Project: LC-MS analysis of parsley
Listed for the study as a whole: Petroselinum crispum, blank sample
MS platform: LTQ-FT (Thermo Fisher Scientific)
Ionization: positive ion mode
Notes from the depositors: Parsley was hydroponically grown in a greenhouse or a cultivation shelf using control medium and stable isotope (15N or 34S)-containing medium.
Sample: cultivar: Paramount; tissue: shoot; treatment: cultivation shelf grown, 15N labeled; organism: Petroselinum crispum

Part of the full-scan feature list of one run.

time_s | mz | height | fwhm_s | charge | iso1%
695 | 921.4688 | 8.4e4 | 21 | - | -
695 | 562.0729 | 8.3e4 | 58 | - | -
695 | 596.7433 | 7.6e4 | 7 | - | -
695 | 1216.4223 | 7.4e4 | 5 | - | -
695 | 1343.8845 | 7.3e4 | 38 | - | -
695 | 518.8376 | 7.3e4 | 53 | - | -
695 | 674.4834 | 7.0e4 | 49 | - | -
695 | 922.5997 | 6.8e4 | 8 | - | -
695 | 989.5437 | 6.4e4 | 9 | 1 | 49
695 | 1006.5597 | 6.3e4 | 11 | - | -
695 | 378.8048 | 6.3e4 | 20 | - | -
695 | 518.0910 | 6.3e4 | 53 | - | -
695 | 695.6797 | 6.3e4 | 15 | - | -
695 | 716.7296 | 6.1e4 | 10 | - | -
695 | 1134.4592 | 5.8e4 | 13 | - | -
695 | 628.6725 | 5.6e4 | 16 | - | -
695 | 820.6230 | 5.2e4 | 11 | - | -
695 | 844.6646 | 5.0e4 | 11 | - | -
695 | 927.6275 | 4.9e4 | 13 | 1 | 82
695 | 1100.5132 | 4.9e4 | 12 | - | -
695 | 652.6991 | 4.6e4 | 15 | - | -
695 | 931.5898 | 4.5e4 | 11 | - | -
695 | 796.5808 | 4.3e4 | 20 | - | -
695 | 926.6275 | 4.2e4 | 7 | - | -
695 | 502.7916 | 4.2e4 | 14 | - | -
695 | 674.7436 | 4.2e4 | 11 | - | -
695 | 880.5367 | 4.1e4 | 24 | - | -
695 | 562.5119 | 3.7e4 | 49 | - | -
695 | 327.5701 | 3.6e4 | 15 | - | -
695 | 609.5361 | 3.6e4 | 41 | - | -
695 | 518.7130 | 3.4e4 | 55 | - | -
696 | 563.8330 | 1.1e5 | 53 | - | -
696 | 612.6470 | 9.3e4 | 53 | - | -
696 | 518.4642 | 8.9e4 | 55 | 3 | 107
696 | 520.4624 | 8.6e4 | 49 | 1 | 41
696 | 520.3371 | 7.7e4 | 45 | - | -
696 | 481.7787 | 7.7e4 | 53 | - | -
696 | 847.0636 | 7.6e4 | 53 | - | -
696 | 754.6752 | 7.2e4 | 9 | - | -
696 | 966.1184 | 7.2e4 | 46 | - | -
696 | 615.7902 | 7.2e4 | 50 | - | -
696 | 450.5048 | 6.9e4 | 40 | - | -
696 | 1090.4818 | 6.5e4 | 11 | - | -
696 | 759.7042 | 6.2e4 | 11 | - | -
696 | 416.8324 | 6.0e4 | 12 | - | -
696 | 502.6132 | 5.9e4 | 16 | - | -
696 | 842.6659 | 5.7e4 | 8 | - | -
696 | 840.1464 | 5.5e4 | 41 | - | -
696 | 1004.5237 | 5.4e4 | 11 | 1 | 100
696 | 552.8649 | 5.3e4 | 10 | - | -
696 | 960.9616 | 5.2e4 | 46 | - | -
696 | 843.6666 | 5.1e4 | 12 | - | -
696 | 517.4706 | 5.0e4 | 35 | - | -
696 | 516.2342 | 4.9e4 | 48 | - | -
696 | 483.7206 | 4.7e4 | 27 | - | -
696 | 837.2157 | 4.1e4 | 41 | - | -
696 | 611.9530 | 3.8e4 | 52 | - | -
696 | 302.9877 | 3.8e4 | 11 | - | -
697 | 686.7271 | 1.3e5 | 7 | - | -
697 | 502.6225 | 1.2e5 | 8 | - | -
697 | 614.2986 | 1.1e5 | 11 | - | -
697 | 854.6503 | 9.0e4 | 8 | - | -
697 | 770.6890 | 8.9e4 | 7 | - | -
697 | 1105.7314 | 8.2e4 | 18 | - | -
697 | 717.7239 | 7.9e4 | 7 | - | -
697 | 394.9198 | 7.7e4 | 7 | - | -
697 | 801.6856 | 7.7e4 | 11 | 1 | 59
697 | 688.7253 | 7.3e4 | 7 | - | -
697 | 425.2975 | 6.5e4 | 12 | - | -
697 | 841.1277 | 6.4e4 | 48 | - | -
697 | 938.6125 | 5.4e4 | 5 | - | -
697 | 633.7620 | 5.2e4 | 8 | - | -
697 | 856.6495 | 5.1e4 | 7 | - | -
697 | 716.7230 | 4.7e4 | 8 | - | -
697 | 559.8880 | 4.2e4 | 44 | - | -
697 | 882.6553 | 3.5e4 | 8 | - | -
699 | 630.7733 | 7.9e4 | 7 | - | -
699 | 434.8428 | 6.4e4 | 7 | - | -
699 | 604.7640 | 6.3e4 | 7 | - | -
699 | 350.8811 | 6.2e4 | 7 | - | -
699 | 546.8123 | 6.0e4 | 7 | - | -
700 | 302.9880 | 8.5e4 | 7 | - | -
702 | 812.7124 | 7.0e4 | 6 | - | -
703 | 308.9437 | 8.0e4 | 6 | - | -
703 | 502.6294 | 7.5e4 | 9 | - | -
703 | 224.9813 | 6.7e4 | 9 | - | -
703 | 425.3022 | 3.5e4 | 23 | - | -
705 | 224.9824 | 1.3e5 | 8 | - | -
705 | 494.9625 | 1.1e5 | 6 | - | -
705 | 396.9726 | 3.6e4 | 8 | - | -
705 | 434.9283 | 3.6e4 | 6 | - | -
706 | 597.0208 | 1.1e5 | 6 | - | -
706 | 373.0453 | 1.0e5 | 6 | - | -
706 | 409.0449 | 6.2e4 | 5 | - | -
706 | 559.0647 | 5.4e4 | 6 | - | -
706 | 567.0984 | 4.6e4 | 8 | - | -
708 | 335.0896 | 8.4e4 | 8 | - | -
708 | 529.1427 | 7.3e4 | 6 | - | -
708 | 223.0263 | 6.7e4 | 11 | - | -
708 | 187.0265 | 5.8e4 | 10 | - | -
